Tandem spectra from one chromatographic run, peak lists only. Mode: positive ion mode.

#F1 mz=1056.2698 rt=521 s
281.0500(4) 297.0811(2) 341.0158(6) 355.0678(20) 371.0995(26) 429.0862(12) 445.1170(18) 503.1047(3) 519.1325(4) 1056.2649(100).

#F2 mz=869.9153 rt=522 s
184.0734(100) 728.6356(17) 810.5927(23) 811.5794(35) 843.7202(59) 843.7325(24) 847.6766(60) 865.7105(36) 866.7125(24) 866.9285(24).

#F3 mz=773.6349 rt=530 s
59.0643(2) 421.3307(6) 551.5059(4) 601.5034(4) 773.6305(100).

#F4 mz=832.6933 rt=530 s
689.6414(10) 690.6429(16) 691.6467(100).

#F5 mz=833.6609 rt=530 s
195.0357(8) 690.6408(16) 691.6451(26) 692.6480(94) 816.6767(2) 833.6669(100).

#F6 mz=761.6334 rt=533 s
59.0634(13) 184.0736(3) 281.0477(2) 283.0485(2) 339.2873(1) 342.0168(1) 356.0703(1) 506.1034(2) 744.5232(1) 761.6317(100).

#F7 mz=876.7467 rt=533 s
359.0812(11) 415.1434(10) 577.5154(30) 603.5299(11) 689.6431(12) 690.6451(20) 691.6458(100) 841.7143(20) 859.5338(45) 862.6873(11).

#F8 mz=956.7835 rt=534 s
59.0629(3) 184.0737(5) 253.0898(5) 874.6199(14) 898.7205(100) 908.6891(3) 921.7390(5) 938.7787(4) 939.7409(6) 956.7925(84).

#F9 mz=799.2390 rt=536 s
217.0174(61) 393.0392(3) 411.0438(100) 587.0602(4) 605.0705(32) 799.2411(3).

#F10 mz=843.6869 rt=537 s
284.2917(3) 355.0684(5) 371.0984(4) 645.6537(4) 662.6739(9) 663.6778(61) 680.6829(17) 681.6877(100) 825.7075(3) 825.7415(3).

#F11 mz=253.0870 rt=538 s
59.0635(40) 88.9366(4) 92.9343(2) 114.9524(3) 116.9683(84) 134.9791(6) 152.9899(4) 195.0358(100) 253.0874(12).

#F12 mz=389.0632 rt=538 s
116.9689(36) 134.9789(5) 152.9879(3) 195.0361(100) 371.0518(22) 389.0644(11).

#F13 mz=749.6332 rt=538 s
59.0632(13) 409.3171(1) 432.3430(1) 435.3511(2) 575.4976(1) 603.5293(2) 632.6318(1) 634.5627(2) 747.2313(2) 749.6318(100).

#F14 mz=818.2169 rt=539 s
184.0750(3) 221.0840(12) 281.0496(8) 341.0155(6) 355.0692(35) 357.0813(3) 429.0948(4) 503.1133(5) 633.5803(18) 818.2174(100).

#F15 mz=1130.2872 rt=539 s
266.9977(2) 281.0508(5) 341.0174(7) 355.0692(21) 371.1003(32) 429.0867(16) 445.1180(23) 503.1039(5) 519.1355(5) 1130.2827(100).

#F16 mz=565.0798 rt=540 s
116.9682(3) 195.0355(27) 268.9509(4) 310.9945(10) 329.0051(16) 353.0386(5) 371.0533(100) 565.0854(4).

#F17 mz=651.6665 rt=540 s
264.2681(24) 265.2701(18) 282.2788(4) 283.2800(3) 603.6268(2) 615.6221(8) 633.6324(100).

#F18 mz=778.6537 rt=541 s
221.0538(14) 473.3306(23) 549.4813(16) 575.4985(35) 710.3662(12) 725.6097(18) 731.5867(15) 743.6168(76) 761.6130(14) 778.6531(100).

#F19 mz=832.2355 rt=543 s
221.0841(18) 281.0505(27) 299.0611(7) 341.0167(13) 355.0682(66) 415.0344(14) 429.0861(20) 503.1050(20) 577.1222(10) 832.2310(100).

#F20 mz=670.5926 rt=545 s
239.2304(7) 369.2983(14) 383.3130(6) 397.3274(100) 425.3622(8) 537.4952(6) 551.4715(5) 551.4967(57) 565.5143(11) 670.5920(97).

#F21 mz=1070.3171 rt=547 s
281.0529(7) 341.0129(6) 355.0659(10) 355.0817(4) 371.1000(29) 445.1165(17) 875.7348(12) 900.7385(40) 1052.7528(12) 1070.3213(100).

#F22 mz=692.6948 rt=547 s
59.0636(7) 577.5143(100) 675.5098(2) 692.6970(55).

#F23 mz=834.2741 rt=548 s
221.0830(26) 281.0490(35) 282.0495(14) 283.0471(17) 355.0680(100) 356.0692(53) 357.0663(75) 429.0845(15) 431.0850(17) 505.1009(21).

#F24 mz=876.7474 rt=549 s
59.0638(17) 559.4637(9) 585.4817(11) 587.4946(10) 601.5056(13) 603.4652(10) 690.6478(9) 691.6445(55) 841.7221(65) 876.7377(100).

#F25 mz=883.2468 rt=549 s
69.0467(12) 279.2314(3) 355.0665(11) 356.0665(4) 357.0672(5) 371.1040(7) 505.1134(3) 741.6447(4) 839.6521(8) 883.2408(100).

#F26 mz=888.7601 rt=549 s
573.4824(9) 575.4993(32) 589.4771(10) 591.4914(9) 597.4823(10) 601.5112(11) 615.4926(13) 617.5074(9) 853.7198(88) 888.7543(100).

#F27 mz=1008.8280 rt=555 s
264.2659(4) 546.5209(14) 564.5298(10) 990.8240(100) 1008.8272(42).

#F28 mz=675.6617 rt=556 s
360.3501(44) 640.6216(100) 658.6327(3) 675.6595(10).

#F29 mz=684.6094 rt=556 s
239.2352(2) 341.0178(2) 383.3117(25) 411.3413(82) 429.0829(4) 529.4661(3) 551.4979(33) 579.5332(26) 680.6025(3) 684.6064(100).

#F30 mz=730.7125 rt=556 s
339.2868(100) 355.0764(15) 392.2865(58) 411.3401(18) 437.3543(39) 577.5056(19) 577.5219(32) 589.5370(11) 589.5718(13) 665.4109(21).

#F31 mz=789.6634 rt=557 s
59.0632(12) 86.0982(9) 184.0724(41) 185.0718(4) 401.1869(9) 491.4271(9) 577.0230(2) 603.5426(11) 604.5341(100) 754.6379(8).

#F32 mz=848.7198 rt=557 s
535.4688(16) 549.4682(16) 551.4724(17) 574.4783(12) 575.4569(25) 575.4966(34) 576.5005(10) 663.6227(33) 831.7184(14) 848.7205(100).

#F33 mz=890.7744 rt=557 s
573.4810(36) 575.4975(32) 577.5115(11) 599.4952(28) 601.5121(27) 603.5304(7) 837.7277(6) 855.7352(100) 873.7364(15) 890.7692(59).

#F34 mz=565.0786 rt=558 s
116.9696(2) 195.0360(25) 268.9491(3) 310.9960(7) 329.0047(15) 353.0402(2) 371.0530(100) 565.0745(6).

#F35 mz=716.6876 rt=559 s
59.0633(38) 601.4995(2) 714.3911(1) 716.6855(100).

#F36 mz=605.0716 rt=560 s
217.0167(100) 411.0459(66) 605.0668(15).

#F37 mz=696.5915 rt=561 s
339.2877(52) 397.3657(51) 425.4028(3) 661.6069(100) 679.6160(6) 696.5928(34).

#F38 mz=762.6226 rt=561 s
463.3736(40) 465.3892(82) 491.4057(100) 519.4374(16) 547.4680(16) 573.4816(83) 575.4977(21) 601.5128(34) 680.6170(79) 745.6277(15).

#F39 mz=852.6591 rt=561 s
116.9718(7) 195.0346(100) 551.4984(21) 561.4771(10) 577.5157(12) 658.6318(12) 817.6515(11) 835.6615(6) 835.7281(10) 852.6553(45).

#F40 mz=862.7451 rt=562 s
549.4833(10) 563.4606(20) 565.4777(12) 575.4973(26) 577.5156(11) 589.4785(53) 591.4938(28) 617.5153(4) 845.7173(18) 862.7406(100).

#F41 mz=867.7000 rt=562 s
549.4818(7) 550.4863(14) 552.4949(3) 575.4961(7) 576.4991(17) 577.5122(4) 578.5159(15) 832.7421(13) 850.7444(8) 867.6931(100).

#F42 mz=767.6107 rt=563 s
223.0636(10) 266.9984(5) 281.0498(14) 297.0820(7) 341.0146(9) 355.0683(31) 371.0983(25) 429.0859(12) 445.1172(10) 767.6093(100).

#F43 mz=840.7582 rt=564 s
523.4694(2) 549.4830(100) 551.4982(92) 567.4913(6) 805.7195(14) 823.7303(22) 840.7552(65).

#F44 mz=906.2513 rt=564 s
221.0840(16) 281.0506(18) 295.1023(8) 341.0168(20) 355.0683(48) 415.0345(7) 429.0858(64) 503.1048(11) 889.2249(8) 906.2497(100).

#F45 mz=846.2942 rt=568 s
207.0292(5) 221.0832(21) 281.0497(8) 295.1027(12) 369.1190(18) 443.1440(7) 589.4691(5) 661.6075(8) 829.2577(5) 846.2850(100).

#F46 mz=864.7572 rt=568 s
549.4882(10) 565.4780(12) 567.4375(9) 575.4976(7) 577.5161(18) 591.4930(43) 593.5104(7) 599.4982(7) 847.7142(13) 864.7490(100).

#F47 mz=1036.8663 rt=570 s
264.2679(3) 399.2720(2) 427.3037(9) 574.5527(9) 592.5618(20) 610.5731(7) 620.5939(6) 638.6044(2) 1018.8544(100) 1036.8575(83).

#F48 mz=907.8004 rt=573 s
355.0685(100) 356.0677(58) 429.0876(93) 430.0886(74) 577.5162(39) 578.5206(77) 608.4877(64) 633.5082(37) 634.5049(69) 872.7747(55).

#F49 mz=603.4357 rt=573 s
197.0811(26) 203.1834(4) 229.1901(3) 231.1115(3) 237.1104(3) 407.3748(3) 419.3715(3) 529.4741(3) 585.4215(5) 603.4368(100).

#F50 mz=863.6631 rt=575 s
69.0480(11) 552.5200(5) 575.4930(5) 576.5217(5) 578.5063(5) 589.4825(8) 590.4822(13) 819.6238(22) 846.7272(7) 863.6640(100).

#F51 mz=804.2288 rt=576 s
223.0647(26) 266.9967(13) 281.0505(44) 297.0806(21) 341.0147(30) 355.0697(100) 371.0998(98) 429.0887(44) 445.1210(37) 804.2325(75).

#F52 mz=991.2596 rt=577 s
281.0516(14) 341.0154(10) 355.0680(43) 356.0713(15) 371.0995(45) 372.1002(14) 429.0865(20) 445.1183(24) 446.1221(10) 991.2657(100).

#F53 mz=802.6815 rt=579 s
503.4095(4) 505.4236(10) 519.4403(6) 531.4384(8) 545.4527(6) 547.4698(10) 573.4849(12) 601.5161(14) 687.6210(5) 802.6835(100).

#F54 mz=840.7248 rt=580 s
543.4374(69) 547.4671(49) 567.4365(32) 569.4525(62) 573.4844(100) 575.4976(73) 595.4701(24) 599.4998(33) 601.5148(23) 823.6733(68).

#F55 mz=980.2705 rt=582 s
221.0849(16) 281.0512(27) 299.0620(10) 341.0176(17) 355.0696(35) 415.0359(13) 429.0871(46) 503.1053(46) 963.2458(12) 980.2689(100).

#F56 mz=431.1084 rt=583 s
116.9676(26) 152.9888(3) 195.0358(93) 237.0838(100) 237.1199(3) 255.0046(3) 431.1048(5).

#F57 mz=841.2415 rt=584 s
223.0634(13) 266.9993(14) 281.0506(34) 341.0165(30) 355.0687(100) 371.0985(67) 429.0870(37) 445.1162(28) 575.4989(22) 841.2363(65).

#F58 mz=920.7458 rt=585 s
467.3698(6) 575.4960(17) 601.5156(18) 603.5287(73) 605.5414(18) 621.5370(6) 775.6562(8) 885.7791(28) 903.7922(13) 920.7404(100).

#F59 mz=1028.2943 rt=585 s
281.0502(31) 341.0182(22) 355.0698(89) 356.0692(27) 371.0989(100) 372.0989(34) 429.0871(36) 430.0861(12) 445.1174(53) 446.1158(18).

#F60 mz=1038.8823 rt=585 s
264.2668(5) 313.2700(8) 339.2884(9) 577.5139(15) 602.5817(15) 612.5887(5) 620.5885(16) 638.6001(8) 640.6151(6) 1020.8676(100).

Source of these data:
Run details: method: positive ion mode; run type: pooled QC
Title: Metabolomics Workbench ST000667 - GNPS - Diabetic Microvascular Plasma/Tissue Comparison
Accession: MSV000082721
